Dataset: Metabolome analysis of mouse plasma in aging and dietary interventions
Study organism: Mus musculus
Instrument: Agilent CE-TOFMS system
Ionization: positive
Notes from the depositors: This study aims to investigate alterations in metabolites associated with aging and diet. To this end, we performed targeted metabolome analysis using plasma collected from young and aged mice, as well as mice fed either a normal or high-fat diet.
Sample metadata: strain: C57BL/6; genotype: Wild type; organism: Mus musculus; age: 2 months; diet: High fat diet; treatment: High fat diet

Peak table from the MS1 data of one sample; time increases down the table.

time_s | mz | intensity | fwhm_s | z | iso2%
3156 | 66.361 | 6.3e3 | 4 | - | -
3157 | 66.540 | 4.9e3 | 6 | - | -
3158 | 68.020 | 4.3e3 | 7 | - | -
3159 | 107.072 | 3.8e3 | 12 | - | -
3160 | 107.069 | 3.7e3 | 3 | - | -
3160 | 64.980 | 2.6e3 | 4 | - | -
3161 | 116.986 | 5.8e3 | 7 | - | -
3161 | 162.991 | 4.7e3 | 8 | - | -
3162 | 66.033 | 8.7e3 | 6 | - | -
3162 | 425.213 | 6.7e3 | 25 | - | -
3162 | 165.002 | 3.7e3 | 14 | - | -
3163 | 87.080 | 2.8e3 | 115 | - | -
3164 | 66.917 | 3.3e3 | 5 | - | -
3164 | 385.291 | 2.8e3 | 49 | - | -
3165 | 67.238 | 2.8e3 | 4 | - | -
3165 | 67.337 | 2.7e3 | 9 | - | -
3166 | 66.230 | 8.6e3 | 8 | - | -
3166 | 267.228 | 2.6e3 | 35 | - | -
3168 | 116.996 | 6.4e3 | 4 | - | -
3168 | 165.059 | 4.1e3 | 25 | - | -
3168 | 135.002 | 6.0e3 | 9 | - | -
3168 | 162.995 | 3.9e3 | 6 | - | -
3169 | 65.996 | 8.7e3 | 11 | - | -
3169 | 68.021 | 4.2e3 | 11 | - | -
3169 | 74.136 | 2.5e3 | 5 | - | -
3170 | 66.028 | 9.1e3 | 8 | - | -
3170 | 66.870 | 3.5e3 | 9 | - | -
3172 | 116.986 | 5.2e3 | 6 | - | -
3172 | 66.498 | 5.1e3 | 4 | - | -
3172 | 151.095 | 3.9e3 | 13 | - | -
3172 | 66.775 | 3.9e3 | 6 | - | -
3173 | 182.033 | 3.1e3 | 27 | - | -
3174 | 66.390 | 5.9e3 | 7 | - | -
3174 | 66.540 | 4.8e3 | 7 | - | -
3175 | 65.911 | 1.0e4 | 7 | - | -
3175 | 68.025 | 4.0e3 | 4 | - | -
3175 | 66.955 | 3.4e3 | 12 | - | -
3176 | 425.213 | 7.1e3 | 20 | 1 | -
3178 | 66.394 | 6.1e3 | 7 | - | -
3178 | 135.027 | 2.8e3 | 7 | - | -
3180 | 165.063 | 3.8e3 | 19 | - | -
3181 | 107.072 | 3.6e3 | 11 | - | -
3181 | 297.239 | 2.6e3 | 15 | - | -
3183 | 67.190 | 3.3e3 | 5 | - | -
3184 | 66.230 | 8.0e3 | 6 | - | -
3184 | 66.564 | 4.9e3 | 11 | - | -
3184 | 67.238 | 2.8e3 | 7 | - | -
3185 | 457.353 | 3.0e3 | 73 | - | -
3186 | 134.997 | 4.9e3 | 11 | - | -
3188 | 67.167 | 3.5e3 | 6 | - | -
3189 | 107.069 | 4.0e3 | 7 | - | -
3190 | 116.986 | 4.9e3 | 7 | - | -
3190 | 83.149 | 2.8e3 | 25 | - | -
3190 | 162.995 | 4.3e3 | 16 | - | -
3192 | 107.073 | 3.8e3 | 3 | - | -
3194 | 66.893 | 3.3e3 | 5 | - | -
3194 | 66.277 | 7.5e3 | 7 | - | -
3195 | 64.980 | 2.8e3 | 5 | - | -
3198 | 162.991 | 4.1e3 | 15 | - | -
3199 | 135.002 | 5.2e3 | 11 | - | -
3200 | 66.484 | 5.4e3 | 3 | - | -
3200 | 66.559 | 4.9e3 | 4 | - | -
3202 | 107.069 | 4.1e3 | 6 | - | -
3203 | 66.615 | 4.4e3 | 5 | - | -
3205 | 162.995 | 3.8e3 | 7 | - | -
3205 | 68.023 | 3.7e3 | 7 | - | -
3205 | 67.266 | 2.6e3 | 4 | - | -
3205 | 67.332 | 2.5e3 | 3 | - | -
3206 | 66.253 | 7.9e3 | 9 | - | -
3208 | 117.009 | 2.7e3 | 4 | - | -
3210 | 66.516 | 5.0e3 | 5 | - | -
3210 | 165.063 | 3.9e3 | 9 | - | -
3210 | 66.950 | 3.4e3 | 7 | - | -
3211 | 162.991 | 3.9e3 | 13 | - | -
3212 | 116.986 | 4.9e3 | 33 | - | -
3213 | 66.366 | 6.3e3 | 9 | - | -
3213 | 68.017 | 3.7e3 | 7 | - | -
3214 | 68.022 | 4.2e3 | 17 | - | -
3214 | 134.997 | 6.0e3 | 26 | - | -
3214 | 182.038 | 2.9e3 | 14 | - | -
3216 | 93.053 | 3.8e3 | 7 | - | -
3217 | 425.213 | 6.6e3 | 27 | - | -
3218 | 135.001 | 4.4e3 | 6 | - | -
3219 | 68.075 | 2.7e3 | 5 | - | -
3220 | 151.089 | 4.3e3 | 84 | - | -
3220 | 84.961 | 2.9e3 | 45 | - | -
3220 | 67.238 | 2.8e3 | 4 | - | -
3220 | 66.437 | 5.6e3 | 7 | - | -
3220 | 93.050 | 3.8e3 | 6 | - | -
3221 | 67.257 | 2.7e3 | 7 | - | -
3222 | 64.984 | 2.7e3 | 10 | - | -
3226 | 165.063 | 4.0e3 | 15 | - | -
3227 | 297.239 | 2.8e3 | 8 | - | -
3228 | 66.029 | 9.1e3 | 5 | - | -
3230 | 297.245 | 2.5e3 | 4 | - | -
3230 | 107.069 | 3.8e3 | 5 | - | -
3230 | 83.149 | 2.9e3 | 21 | - | -
3232 | 182.038 | 2.6e3 | 6 | - | -
3235 | 68.023 | 4.1e3 | 5 | - | -
3236 | 66.898 | 3.4e3 | 8 | - | -
3236 | 425.213 | 7.0e3 | 14 | - | -
3236 | 135.002 | 5.8e3 | 7 | - | -
3236 | 162.991 | 4.8e3 | 21 | - | -
3236 | 165.059 | 4.1e3 | 19 | - | -
3238 | 84.962 | 2.7e3 | 4 | - | -
3238 | 83.149 | 2.6e3 | 5 | - | -
3239 | 135.022 | 2.7e3 | 5 | - | -
3240 | 107.073 | 4.1e3 | 18 | - | -
3242 | 65.935 | 1.0e4 | 5 | - | -
3244 | 66.230 | 8.1e3 | 5 | - | -
3244 | 162.991 | 3.6e3 | 5 | - | -
3248 | 116.996 | 5.9e3 | 18 | - | -
3248 | 68.017 | 3.9e3 | 17 | - | -
3249 | 93.050 | 4.2e3 | 47 | - | -
3249 | 107.069 | 3.7e3 | 14 | - | -
3249 | 297.239 | 2.8e3 | 27 | - | -
3250 | 457.353 | 2.9e3 | 23 | - | -
3252 | 425.213 | 6.4e3 | 13 | - | -
3252 | 135.002 | 5.2e3 | 10 | - | -
3252 | 66.728 | 4.2e3 | 4 | - | -
3252 | 84.959 | 2.6e3 | 17 | - | -
3253 | 65.977 | 9.4e3 | 5 | - | -
3253 | 165.063 | 4.6e3 | 8 | - | -
3253 | 182.033 | 3.2e3 | 42 | - | -
3254 | 64.017 | 4.2e3 | 183 | - | -
3254 | 67.238 | 2.9e3 | 5 | - | -
3256 | 65.939 | 9.9e3 | 6 | - | -
3256 | 425.220 | 6.4e3 | 5 | - | -
3256 | 165.059 | 4.0e3 | 3 | - | -
3258 | 66.418 | 5.7e3 | 9 | - | -
3258 | 107.072 | 3.4e3 | 7 | - | -
3258 | 267.228 | 2.8e3 | 19 | - | -
3258 | 297.245 | 2.6e3 | 9 | - | -
3259 | 66.992 | 3.4e3 | 5 | - | -
3260 | 68.998 | 5.7e3 | 171 | - | -
3260 | 134.997 | 5.3e3 | 23 | - | -
3260 | 83.149 | 2.9e3 | 25 | - | -
3261 | 66.024 | 8.8e3 | 13 | - | -
3264 | 165.059 | 4.1e3 | 20 | - | -
3264 | 67.026 | 3.1e3 | 5 | - | -
3266 | 107.069 | 3.8e3 | 7 | - | -
3266 | 66.451 | 5.6e3 | 5 | - | -
3268 | 87.080 | 2.9e3 | 30 | - | -
3269 | 66.024 | 8.9e3 | 3 | - | -
3269 | 66.983 | 3.3e3 | 9 | - | -
3270 | 65.968 | 9.3e3 | 7 | - | -
3271 | 116.986 | 4.5e3 | 5 | - | -
3271 | 297.239 | 2.7e3 | 9 | - | -
3272 | 162.991 | 5.1e3 | 27 | - | -
3272 | 107.073 | 3.5e3 | 9 | - | -
3273 | 66.808 | 3.9e3 | 7 | - | -
3274 | 66.728 | 4.0e3 | 9 | - | -
3275 | 66.842 | 3.7e3 | 12 | - | -
3277 | 107.069 | 4.4e3 | 5 | - | -
3280 | 151.089 | 3.9e3 | 7 | - | -
3280 | 66.804 | 3.8e3 | 6 | - | -
3280 | 66.742 | 3.8e3 | 6 | - | -
3281 | 68.021 | 4.1e3 | 27 | - | -
3281 | 66.823 | 3.6e3 | 5 | - | -
3282 | 107.072 | 3.6e3 | 4 | - | -
3282 | 66.024 | 8.8e3 | 8 | - | -
3282 | 297.245 | 2.6e3 | 15 | - | -
3284 | 135.002 | 6.1e3 | 5 | - | -
3284 | 162.991 | 4.6e3 | 13 | - | -
3284 | 93.051 | 3.9e3 | 10 | - | -
3284 | 84.962 | 2.5e3 | 33 | - | -
3286 | 457.353 | 2.9e3 | 22 | - | -
3287 | 66.973 | 3.1e3 | 8 | - | -
3287 | 68.072 | 2.6e3 | 9 | - | -
3288 | 97.213 | 3.6e3 | 4 | - | -
3288 | 67.238 | 3.0e3 | 13 | - | -
3288 | 67.171 | 3.4e3 | 7 | - | -
3288 | 83.149 | 2.9e3 | 6 | - | -
3289 | 66.258 | 7.2e3 | 5 | - | -
3289 | 66.371 | 6.1e3 | 7 | - | -
3289 | 107.073 | 4.2e3 | 11 | - | -
3289 | 66.917 | 3.5e3 | 6 | - | -
3290 | 116.986 | 4.6e3 | 7 | - | -
3290 | 117.010 | 3.0e3 | 5 | - | -
3291 | 64.980 | 2.7e3 | 12 | - | -
3293 | 66.545 | 5.0e3 | 4 | - | -
3294 | 68.019 | 4.0e3 | 5 | - | -
3294 | 297.239 | 2.6e3 | 15 | - | -
3294 | 162.996 | 3.6e3 | 10 | - | -
3294 | 67.162 | 3.4e3 | 4 | - | -
3294 | 67.276 | 2.8e3 | 5 | - | -
3295 | 83.149 | 2.8e3 | 5 | - | -
